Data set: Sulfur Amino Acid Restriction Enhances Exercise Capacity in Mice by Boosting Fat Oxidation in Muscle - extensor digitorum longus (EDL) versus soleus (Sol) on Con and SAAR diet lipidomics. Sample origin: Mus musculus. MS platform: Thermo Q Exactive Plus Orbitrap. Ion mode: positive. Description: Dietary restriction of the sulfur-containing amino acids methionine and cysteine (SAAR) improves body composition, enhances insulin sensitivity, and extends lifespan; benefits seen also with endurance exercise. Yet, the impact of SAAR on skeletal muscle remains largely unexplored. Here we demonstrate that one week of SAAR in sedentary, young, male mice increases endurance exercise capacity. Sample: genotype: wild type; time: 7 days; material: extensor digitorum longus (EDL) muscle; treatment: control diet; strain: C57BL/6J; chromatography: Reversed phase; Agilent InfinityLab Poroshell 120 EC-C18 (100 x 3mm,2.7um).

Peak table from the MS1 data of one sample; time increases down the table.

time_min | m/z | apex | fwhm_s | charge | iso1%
14.10 | 730.976 | 2.4e5 | 11 | 1 | 53
14.12 | 753.587 | 6.8e5 | 14 | 1 | 52
14.12 | 722.512 | 6.1e5 | 8 | 1 | 50
14.12 | 397.367 | 4.3e5 | 8 | - | -
14.12 | 846.539 | 3.1e5 | 8 | - | -
14.12 | 458.102 | 2.5e5 | 11 | - | -
14.15 | 279.158 | 2.3e5 | 24 | - | -
14.17 | 818.567 | 4.6e5 | 12 | 1 | 58
14.17 | 783.884 | 2.7e5 | 17 | 1 | 54
14.19 | 864.552 | 1.0e6 | 10 | 1 | 67
14.19 | 733.936 | 6.8e5 | 10 | 1 | 47
14.19 | 746.510 | 5.4e5 | 12 | 1 | 49
14.19 | 794.567 | 3.9e5 | 11 | 1 | 73
14.19 | 704.628 | 3.2e5 | 18 | - | -
14.19 | 851.684 | 3.1e5 | 12 | 1 | 52
14.19 | 870.599 | 2.3e5 | 7 | - | -
14.22 | 536.165 | 1.9e6 | 10 | 1 | 31
14.22 | 735.212 | 5.2e5 | 8 | 1 | 49
14.22 | 792.619 | 2.7e5 | 7 | 1 | 22
14.22 | 649.484 | 2.5e5 | 11 | - | -
14.24 | 622.540 | 2.7e5 | 7 | - | -
14.24 | 650.496 | 2.7e5 | 11 | - | -
14.24 | 789.834 | 2.6e5 | 10 | 1 | 51
14.24 | 717.614 | 2.4e5 | 14 | 1 | 60
14.24 | 791.256 | 2.4e5 | 7 | - | -
14.24 | 704.558 | 2.4e5 | 8 | - | -
14.26 | 812.518 | 1.8e6 | 10 | 1 | 51
14.26 | 858.600 | 1.7e6 | 8 | 1 | 60
14.26 | 812.555 | 1.2e6 | 8 | 1 | 63
14.26 | 631.446 | 3.9e5 | 10 | 1 | 65
14.26 | 907.652 | 3.4e5 | 11 | 1 | 86
14.28 | 429.372 | 1.1e6 | 26 | - | -
14.28 | 649.519 | 9.3e5 | 10 | 1 | 47
14.28 | 674.511 | 9.2e5 | 10 | 1 | 40
14.28 | 689.559 | 3.0e5 | 7 | - | -
14.28 | 625.519 | 2.7e5 | 8 | - | -
14.31 | 788.520 | 5.1e5 | 8 | 1 | 46
14.33 | 757.622 | 7.8e5 | 14 | 1 | 48
14.38 | 761.266 | 1.1e6 | 10 | 1 | 45
14.38 | 771.572 | 1.1e6 | 8 | 2 | 84
14.38 | 877.700 | 6.8e5 | 11 | 1 | 53
14.38 | 833.674 | 4.7e5 | 8 | - | -
14.38 | 760.344 | 2.4e5 | 11 | 1 | 74
14.38 | 847.688 | 2.2e5 | 12 | - | -
14.40 | 733.622 | 2.0e6 | 11 | 1 | 44
14.40 | 759.917 | 1.7e6 | 11 | 1 | 50
14.40 | 744.592 | 1.5e6 | 12 | 1 | 44
14.40 | 761.246 | 9.8e5 | 14 | 1 | 40
14.40 | 760.822 | 3.4e5 | 11 | 1 | 49
14.42 | 692.521 | 9.1e5 | 8 | 1 | 34
14.42 | 798.540 | 8.9e5 | 12 | 1 | 45
14.42 | 586.438 | 3.6e5 | 10 | 1 | 39
14.42 | 770.593 | 3.2e5 | 8 | - | -
14.45 | 846.599 | 6.2e5 | 12 | 1 | 46
14.47 | 728.603 | 1.3e6 | 10 | 1 | 38
14.47 | 818.637 | 4.4e5 | 17 | 1 | 52
14.49 | 816.553 | 2.2e6 | 11 | 1 | 59
14.49 | 561.560 | 2.7e5 | 11 | 1 | 47
14.52 | 536.467 | 1.6e6 | 10 | 1 | 37
14.52 | 563.575 | 1.0e6 | 10 | 1 | 46
14.52 | 552.404 | 5.8e5 | 8 | 1 | 39
14.52 | 783.636 | 5.5e5 | 10 | 1 | 74
14.52 | 364.260 | 4.8e5 | 10 | - | -
14.52 | 650.644 | 3.0e5 | 14 | - | -
14.52 | 444.419 | 2.8e5 | 8 | - | -
14.52 | 732.590 | 2.4e5 | 12 | 1 | 59
14.54 | 580.602 | 2.2e6 | 8 | 1 | 42
14.54 | 607.508 | 1.1e6 | 10 | 1 | 39
14.54 | 865.642 | 7.4e5 | 10 | 1 | 66
14.54 | 396.383 | 7.2e5 | 7 | 1 | 27
14.54 | 776.617 | 6.4e5 | 8 | 1 | 61
14.54 | 814.571 | 6.1e5 | 11 | 1 | 49
14.54 | 385.273 | 6.1e5 | 10 | 1 | 35
14.54 | 607.390 | 5.1e5 | 11 | 1 | 38
14.54 | 404.315 | 4.6e5 | 7 | 1 | 15
14.54 | 266.284 | 4.3e5 | 11 | - | -
14.54 | 747.876 | 4.2e5 | 7 | 1 | 57
14.54 | 447.346 | 3.2e5 | 7 | - | -
14.54 | 508.282 | 2.7e5 | 10 | - | -
14.54 | 800.519 | 2.6e5 | 7 | - | -
14.54 | 730.509 | 2.4e5 | 10 | 1 | 53
14.54 | 835.632 | 2.3e5 | 6 | - | -
14.54 | 482.493 | 2.3e5 | 10 | - | -
14.54 | 277.179 | 2.2e5 | 17 | - | -
14.56 | 440.349 | 1.8e6 | 8 | 1 | 29
14.56 | 641.302 | 1.6e6 | 10 | 1 | 28
14.56 | 866.568 | 1.3e6 | 10 | 1 | 52
14.56 | 698.263 | 1.1e6 | 7 | 1 | 35
14.56 | 517.472 | 9.1e5 | 8 | 1 | 36
14.56 | 683.608 | 8.6e5 | 12 | 1 | 61
14.56 | 754.537 | 8.2e5 | 10 | 1 | 53
14.56 | 413.265 | 7.0e5 | 10 | 1 | 27
14.56 | 770.606 | 6.3e5 | 8 | 1 | 72
14.56 | 861.618 | 6.1e5 | 11 | 1 | 31
14.56 | 491.456 | 5.8e5 | 6 | - | -
14.56 | 746.571 | 5.7e5 | 10 | 1 | 42
14.56 | 663.452 | 5.0e5 | 12 | 1 | 51
14.56 | 730.538 | 5.0e5 | 11 | 1 | 55
14.56 | 758.713 | 4.5e5 | 10 | 1 | 47
14.56 | 279.158 | 4.2e5 | 8 | - | -
14.56 | 821.616 | 4.0e5 | 10 | - | -
14.56 | 463.425 | 3.9e5 | 8 | - | -
14.56 | 384.325 | 3.7e5 | 10 | - | -
14.56 | 430.375 | 3.3e5 | 15 | - | -
14.56 | 613.271 | 3.2e5 | 12 | - | -
14.56 | 288.289 | 3.2e5 | 7 | - | -
14.56 | 423.361 | 2.9e5 | 8 | 1 | 41
14.56 | 733.557 | 2.8e5 | 12 | - | -
14.56 | 597.936 | 2.6e5 | 7 | - | -
14.56 | 458.362 | 2.4e5 | 7 | - | -
14.56 | 730.681 | 2.3e5 | 11 | - | -
14.56 | 697.364 | 2.2e5 | 7 | - | -
14.58 | 798.600 | 2.0e6 | 12 | 1 | 51
14.58 | 657.592 | 1.6e6 | 11 | 1 | 48
14.58 | 804.589 | 1.4e6 | 17 | 1 | 59
14.58 | 723.601 | 1.1e6 | 10 | 1 | 53
14.58 | 358.200 | 1.1e6 | 10 | 1 | 22
14.58 | 788.722 | 1.0e6 | 11 | 1 | 47
14.58 | 713.654 | 1.0e6 | 12 | 1 | 47
14.58 | 774.707 | 7.3e5 | 12 | - | -
14.58 | 667.612 | 6.7e5 | 12 | 1 | 60
14.58 | 800.723 | 6.3e5 | 12 | 1 | 49
14.58 | 702.649 | 6.3e5 | 11 | 1 | 38
14.58 | 772.728 | 6.1e5 | 10 | 1 | 60
14.58 | 451.450 | 5.6e5 | 12 | 1 | 31
14.58 | 707.606 | 5.5e5 | 10 | 1 | 65
14.58 | 802.739 | 4.7e5 | 11 | 1 | 68
14.58 | 505.472 | 4.6e5 | 8 | - | -
14.58 | 717.613 | 4.3e5 | 12 | 1 | 60
14.58 | 537.878 | 4.1e5 | 7 | - | -
14.58 | 749.177 | 3.7e5 | 11 | 1 | 42
14.58 | 669.334 | 3.7e5 | 8 | - | -
14.58 | 759.672 | 3.4e5 | 10 | - | -
14.58 | 786.744 | 3.2e5 | 6 | 1 | 55
14.58 | 746.677 | 3.1e5 | 12 | 1 | 46
14.58 | 759.411 | 2.8e5 | 7 | - | -
14.58 | 360.323 | 2.8e5 | 6 | - | -
14.58 | 425.377 | 2.8e5 | 8 | - | -
14.58 | 468.477 | 2.7e5 | 11 | - | -
14.58 | 566.586 | 2.6e5 | 6 | - | -
14.58 | 258.278 | 2.4e5 | 11 | - | -
14.58 | 718.644 | 2.2e5 | 8 | 1 | 62
14.58 | 490.388 | 2.2e5 | 11 | - | -
14.58 | 844.652 | 2.2e5 | 19 | - | -
14.61 | 746.510 | 5.1e5 | 7 | - | -
14.61 | 784.729 | 3.8e5 | 12 | 1 | 47
14.61 | 665.596 | 3.6e5 | 15 | - | -
14.61 | 699.603 | 3.2e5 | 18 | - | -
14.61 | 787.300 | 3.0e5 | 17 | 1 | 50
14.61 | 824.556 | 2.8e5 | 8 | - | -
14.61 | 530.477 | 2.8e5 | 7 | - | -
14.61 | 667.662 | 2.7e5 | 8 | - | -
14.61 | 411.361 | 2.4e5 | 7 | - | -
14.63 | 538.519 | 1.2e6 | 10 | 1 | 40
14.63 | 804.552 | 7.7e5 | 11 | 1 | 65
14.63 | 520.508 | 7.4e5 | 11 | 1 | 42
14.63 | 740.521 | 3.1e5 | 11 | 1 | 46
14.63 | 903.714 | 2.2e5 | 18 | - | -
14.65 | 835.365 | 8.9e5 | 11 | 1 | 59
14.65 | 892.653 | 5.7e5 | 14 | 1 | 69
14.65 | 872.556 | 5.5e5 | 12 | 1 | 66
14.65 | 577.518 | 2.5e5 | 8 | - | -
14.65 | 740.556 | 2.2e5 | 6 | - | -
14.68 | 834.829 | 6.6e5 | 7 | - | -
14.68 | 839.611 | 4.7e5 | 10 | - | -
14.68 | 845.587 | 4.4e5 | 10 | 2 | 85
14.68 | 822.095 | 3.4e5 | 11 | - | -
14.68 | 834.326 | 2.8e5 | 7 | - | -
14.68 | 921.705 | 2.5e5 | 10 | - | -
14.70 | 835.383 | 4.8e5 | 11 | - | -
14.72 | 796.524 | 8.2e5 | 12 | 1 | 47
14.72 | 785.893 | 4.5e5 | 12 | 1 | 50
14.72 | 951.714 | 3.5e5 | 11 | 1 | 78
14.75 | 809.861 | 3.3e5 | 11 | 1 | 61
14.77 | 809.652 | 5.5e5 | 15 | - | -
14.77 | 811.331 | 3.1e5 | 10 | 1 | 51
14.77 | 781.557 | 2.3e5 | 12 | - | -
14.79 | 772.525 | 8.1e5 | 8 | 1 | 50
14.79 | 764.549 | 4.4e5 | 8 | - | -
14.79 | 834.096 | 2.5e5 | 7 | - | -
14.82 | 753.563 | 9.8e5 | 7 | 1 | 42
14.82 | 445.367 | 8.0e5 | 10 | 1 | 36
14.82 | 647.458 | 5.6e5 | 8 | 1 | 35
14.82 | 806.604 | 2.7e5 | 18 | 1 | 59
14.82 | 811.346 | 2.6e5 | 8 | - | -
14.84 | 842.567 | 1.4e6 | 7 | 1 | 66
14.84 | 426.336 | 3.2e5 | 10 | 1 | 37
14.84 | 868.653 | 2.5e5 | 12 | 1 | 68
14.86 | 820.584 | 1.6e6 | 11 | 1 | 57
14.86 | 556.493 | 6.7e5 | 11 | 1 | 34
14.86 | 465.466 | 5.3e5 | 12 | 1 | 31
14.86 | 759.671 | 4.1e5 | 6 | 1 | 43
14.86 | 606.509 | 2.4e5 | 12 | - | -
14.88 | 935.737 | 6.8e5 | 17 | - | -
14.88 | 793.261 | 6.1e5 | 14 | 1 | 54
14.88 | 652.511 | 4.4e5 | 4 | 1 | 38
14.88 | 772.585 | 4.1e5 | 8 | 1 | 52
14.88 | 830.508 | 2.5e5 | 18 | 1 | 50
14.88 | 563.576 | 2.3e5 | 11 | - | -
14.91 | 564.535 | 2.1e6 | 14 | 1 | 45
14.91 | 546.524 | 1.1e6 | 14 | 1 | 53
14.91 | 495.404 | 9.8e5 | 10 | 1 | 32
14.91 | 791.840 | 8.5e5 | 12 | 1 | 49
14.91 | 793.279 | 4.3e5 | 8 | - | -
14.91 | 891.658 | 3.2e5 | 14 | - | -
14.91 | 893.674 | 3.2e5 | 11 | 1 | 76
14.91 | 797.650 | 3.1e5 | 11 | 1 | 50
14.91 | 778.566 | 2.5e5 | 8 | - | -
14.93 | 909.668 | 1.4e6 | 12 | 1 | 66
14.93 | 879.658 | 8.0e5 | 12 | 1 | 44
14.93 | 865.642 | 7.4e5 | 12 | 1 | 47
14.93 | 580.602 | 3.5e5 | 12 | 1 | 52
14.93 | 708.510 | 2.4e5 | 11 | 1 | 70
14.95 | 624.417 | 6.7e5 | 10 | 1 | 49
14.95 | 439.251 | 5.7e5 | 11 | - | -
14.95 | 639.374 | 3.5e5 | 8 | - | -
14.95 | 680.479 | 3.0e5 | 12 | 1 | 61
14.98 | 934.733 | 1.2e6 | 18 | - | -
14.98 | 625.576 | 7.2e5 | 14 | 1 | 45
14.98 | 676.527 | 5.8e5 | 11 | 1 | 42
14.98 | 748.593 | 5.6e5 | 12 | 1 | 51
14.98 | 694.496 | 4.6e5 | 12 | 1 | 58
14.98 | 475.378 | 3.7e5 | 8 | 1 | 33
14.98 | 652.517 | 2.7e5 | 4 | 1 | 64
14.98 | 800.556 | 2.5e5 | 15 | 1 | 56
15.00 | 627.534 | 5.3e5 | 12 | 1 | 37
15.00 | 603.534 | 3.0e5 | 12 | 1 | 41
15.02 | 868.584 | 4.9e5 | 10 | 1 | 43
15.02 | 738.543 | 4.7e5 | 11 | 1 | 45
15.02 | 778.576 | 4.0e5 | 8 | 1 | 44
15.02 | 545.456 | 3.4e5 | 10 | 1 | 36
15.02 | 767.539 | 2.2e5 | 11 | - | -
15.05 | 540.462 | 1.4e6 | 8 | 1 | 38
15.05 | 584.561 | 6.5e5 | 10 | 1 | 46
15.05 | 674.289 | 3.4e5 | 12 | - | -
15.05 | 822.599 | 3.0e5 | 14 | 1 | 62
15.05 | 550.217 | 2.3e5 | 11 | - | -
15.05 | 482.493 | 2.2e5 | 40 | - | -
15.07 | 630.509 | 1.0e6 | 10 | 1 | 45
15.07 | 732.554 | 8.6e5 | 14 | 1 | 40
15.07 | 790.537 | 8.0e5 | 15 | 1 | 50
15.07 | 754.619 | 6.8e5 | 8 | 1 | 39
15.07 | 870.668 | 2.2e5 | 7 | - | -
15.09 | 552.535 | 1.9e6 | 10 | 1 | 39
15.09 | 960.749 | 1.8e6 | 12 | 1 | 56
15.09 | 784.584 | 1.2e6 | 11 | 1 | 49
15.09 | 802.597 | 8.5e5 | 10 | 1 | 51
15.09 | 910.733 | 7.9e5 | 11 | 1 | 48
15.09 | 791.344 | 6.1e5 | 11 | 1 | 36
15.09 | 429.372 | 5.4e5 | 47 | 1 | 39
15.09 | 624.640 | 3.6e5 | 12 | 1 | 37
15.09 | 279.159 | 3.6e5 | 42 | - | -
15.09 | 311.258 | 3.5e5 | 11 | - | -
15.09 | 559.517 | 3.4e5 | 11 | - | -
15.12 | 534.524 | 1.1e6 | 8 | 1 | 43
15.12 | 647.458 | 7.2e5 | 10 | 1 | 51
15.12 | 479.409 | 6.2e5 | 8 | 1 | 29
15.12 | 732.590 | 3.6e5 | 8 | 1 | 46
15.12 | 870.597 | 3.2e5 | 10 | 1 | 47
15.12 | 840.587 | 2.9e5 | 8 | 1 | 52
15.12 | 561.524 | 2.6e5 | 11 | - | -
15.14 | 770.605 | 1.7e6 | 17 | 1 | 43
15.14 | 794.603 | 1.6e6 | 18 | 1 | 52
15.14 | 724.525 | 1.0e6 | 10 | 1 | 47
15.14 | 858.597 | 9.5e5 | 15 | 1 | 53
15.14 | 632.525 | 5.5e5 | 8 | - | -
15.14 | 510.394 | 4.7e5 | 8 | - | -
15.14 | 636.640 | 2.9e5 | 14 | 1 | 49
15.14 | 484.269 | 2.6e5 | 40 | 1 | 40
15.14 | 653.550 | 2.3e5 | 25 | - | -
15.16 | 764.559 | 1.3e6 | 10 | 1 | 60
15.16 | 816.551 | 9.8e5 | 10 | 1 | 52
15.16 | 413.266 | 3.6e5 | 35 | 1 | 27
15.16 | 561.451 | 2.5e5 | 8 | - | -
15.19 | 650.571 | 1.2e6 | 10 | 1 | 47
15.19 | 659.478 | 1.1e6 | 11 | 1 | 44
15.19 | 662.572 | 9.1e5 | 10 | 1 | 41
15.19 | 636.556 | 8.3e5 | 11 | 1 | 44
15.19 | 585.449 | 4.3e5 | 10 | 1 | 52
15.19 | 705.562 | 3.1e5 | 8 | - | -
15.19 | 664.588 | 2.9e5 | 10 | - | -
15.19 | 666.598 | 2.9e5 | 24 | - | -
15.19 | 427.393 | 2.7e5 | 13 | - | -
15.21 | 580.493 | 6.6e5 | 11 | 1 | 43
15.21 | 789.331 | 3.3e5 | 11 | 1 | 51
15.23 | 445.367 | 6.3e5 | 11 | 1 | 29
15.23 | 826.572 | 3.2e5 | 11 | 1 | 55
15.23 | 789.319 | 3.2e5 | 12 | 1 | 52
15.23 | 799.604 | 2.2e5 | 7 | 2 | 88
15.25 | 761.653 | 1.9e6 | 12 | 1 | 46
15.25 | 720.553 | 1.4e6 | 8 | 1 | 44
15.25 | 833.650 | 7.5e5 | 11 | 1 | 48
15.25 | 773.625 | 6.1e5 | 11 | - | -
15.25 | 844.584 | 4.5e5 | 8 | 1 | 43
15.25 | 846.668 | 4.3e5 | 12 | 1 | 54
15.25 | 798.644 | 4.1e5 | 10 | 1 | 47
15.25 | 787.909 | 3.4e5 | 14 | 1 | 53
15.25 | 718.645 | 3.0e5 | 37 | - | -
15.25 | 587.539 | 2.8e5 | 10 | - | -
15.25 | 744.680 | 2.5e5 | 37 | - | -
15.25 | 686.212 | 2.5e5 | 14 | - | -
15.25 | 702.235 | 2.2e5 | 11 | - | -
15.28 | 756.635 | 1.8e6 | 10 | 1 | 52
15.28 | 796.620 | 1.3e6 | 11 | 1 | 54
15.28 | 683.608 | 1.2e6 | 42 | - | -
15.28 | 828.550 | 5.8e5 | 13 | 1 | 50
15.28 | 692.691 | 4.6e5 | 14 | 1 | 40
15.28 | 805.678 | 4.6e5 | 11 | 1 | 52
15.28 | 754.739 | 3.8e5 | 28 | - | -
15.28 | 536.467 | 3.1e5 | 8 | - | -
15.28 | 493.498 | 2.5e5 | 29 | - | -
15.30 | 656.524 | 2.0e6 | 11 | 1 | 42
15.30 | 617.431 | 3.7e5 | 8 | 1 | 34
15.30 | 703.653 | 3.2e5 | 37 | - | -
15.30 | 495.404 | 2.6e5 | 8 | - | -
15.30 | 738.623 | 2.4e5 | 10 | - | -
15.30 | 755.579 | 2.3e5 | 7 | - | -
15.30 | 510.524 | 2.3e5 | 31 | - | -
15.32 | 851.634 | 6.7e5 | 11 | 1 | 30
15.32 | 603.607 | 3.8e5 | 11 | 1 | 53
15.32 | 780.570 | 3.8e5 | 7 | - | -
15.32 | 666.601 | 3.6e5 | 21 | - | -
15.32 | 559.426 | 3.0e5 | 10 | 1 | 32
15.32 | 600.461 | 2.4e5 | 7 | - | -
15.32 | 849.647 | 2.2e5 | 10 | - | -
15.32 | 944.754 | 2.2e5 | 21 | - | -
15.35 | 797.577 | 6.5e5 | 10 | - | -
15.35 | 893.674 | 4.7e5 | 11 | 1 | 54
15.35 | 863.662 | 3.7e5 | 8 | 1 | 40
15.35 | 613.480 | 3.2e5 | 14 | - | -
15.35 | 419.262 | 2.4e5 | 35 | - | -
15.35 | 777.253 | 2.3e5 | 7 | - | -
15.37 | 831.694 | 2.1e6 | 10 | 1 | 51
15.37 | 824.660 | 7.7e5 | 10 | 1 | 58
15.37 | 646.576 | 5.9e5 | 11 | 1 | 39
15.37 | 405.372 | 5.8e5 | 11 | 1 | 33
15.37 | 635.540 | 4.8e5 | 11 | - | -
15.37 | 447.383 | 4.0e5 | 10 | 1 | 29
15.37 | 860.613 | 3.5e5 | 15 | 1 | 56
15.37 | 385.273 | 3.1e5 | 11 | - | -
15.37 | 569.453 | 2.8e5 | 8 | - | -
15.37 | 591.498 | 2.6e5 | 18 | - | -
15.37 | 690.602 | 2.3e5 | 15 | - | -
15.37 | 742.611 | 2.3e5 | 8 | - | -
15.39 | 622.649 | 1.7e6 | 10 | 1 | 44
15.39 | 647.422 | 1.1e6 | 11 | 1 | 40
15.39 | 605.623 | 6.6e5 | 10 | 1 | 45
15.39 | 702.649 | 6.1e5 | 42 | - | -
15.39 | 621.629 | 5.8e5 | 11 | 1 | 43
15.39 | 734.527 | 4.8e5 | 10 | 1 | 45
15.39 | 576.535 | 4.7e5 | 10 | 1 | 39
15.39 | 620.561 | 4.1e5 | 8 | 1 | 40
15.39 | 634.577 | 3.8e5 | 11 | - | -
15.39 | 592.530 | 2.9e5 | 12 | - | -
15.39 | 573.487 | 2.8e5 | 11 | - | -
15.39 | 294.315 | 2.7e5 | 11 | - | -
15.39 | 525.467 | 2.6e5 | 10 | - | -
15.39 | 614.484 | 2.3e5 | 26 | - | -
15.42 | 822.637 | 1.2e6 | 10 | 1 | 59
15.42 | 730.540 | 1.1e6 | 8 | 1 | 51
15.42 | 418.258 | 9.1e5 | 25 | - | -
15.42 | 683.657 | 8.3e5 | 42 | - | -
15.42 | 713.655 | 7.6e5 | 43 | - | -
15.42 | 699.603 | 4.5e5 | 40 | - | -
15.42 | 920.755 | 3.9e5 | 18 | 1 | 67
15.42 | 569.396 | 3.0e5 | 8 | - | -
15.42 | 466.258 | 2.9e5 | 37 | - | -
15.42 | 916.723 | 2.8e5 | 18 | 1 | 63
15.42 | 512.300 | 2.6e5 | 37 | - | -
15.44 | 802.575 | 1.5e6 | 10 | 1 | 50
15.44 | 458.362 | 1.1e6 | 8 | 1 | 33
15.44 | 478.316 | 8.2e5 | 37 | 1 | 30
15.44 | 717.613 | 7.5e5 | 37 | 1 | 46
15.44 | 667.612 | 6.9e5 | 46 | 1 | 66
15.44 | 768.756 | 5.5e5 | 24 | - | -
15.44 | 826.632 | 5.3e5 | 11 | 1 | 50
15.44 | 941.705 | 5.2e5 | 12 | 1 | 59
15.44 | 819.737 | 4.4e5 | 22 | - | -
15.44 | 787.748 | 4.2e5 | 21 | - | -
15.44 | 912.750 | 3.8e5 | 14 | 1 | 63
15.44 | 916.745 | 2.8e5 | 15 | 1 | 55
15.44 | 594.619 | 2.4e5 | 12 | - | -
15.46 | 729.650 | 5.4e5 | 42 | 1 | 57
15.46 | 797.687 | 4.4e5 | 21 | - | -
15.46 | 809.588 | 4.3e5 | 21 | - | -
15.46 | 706.539 | 4.3e5 | 11 | - | -
15.46 | 529.462 | 3.2e5 | 10 | 1 | 40
15.46 | 436.342 | 2.6e5 | 32 | - | -
15.46 | 658.293 | 2.4e5 | 7 | - | -
15.46 | 786.643 | 2.2e5 | 7 | - | -
15.49 | 313.273 | 1.7e6 | 15 | 1 | 19
15.49 | 565.437 | 1.6e6 | 10 | 1 | 34
15.49 | 624.604 | 1.2e6 | 8 | 1 | 41
15.49 | 743.677 | 4.8e5 | 36 | - | -
15.49 | 697.644 | 3.6e5 | 11 | - | -
15.49 | 662.619 | 3.0e5 | 8 | - | -
15.49 | 700.542 | 2.9e5 | 7 | - | -
15.49 | 679.449 | 2.7e5 | 10 | - | -
15.49 | 604.507 | 2.6e5 | 8 | - | -
15.49 | 613.271 | 2.4e5 | 43 | - | -
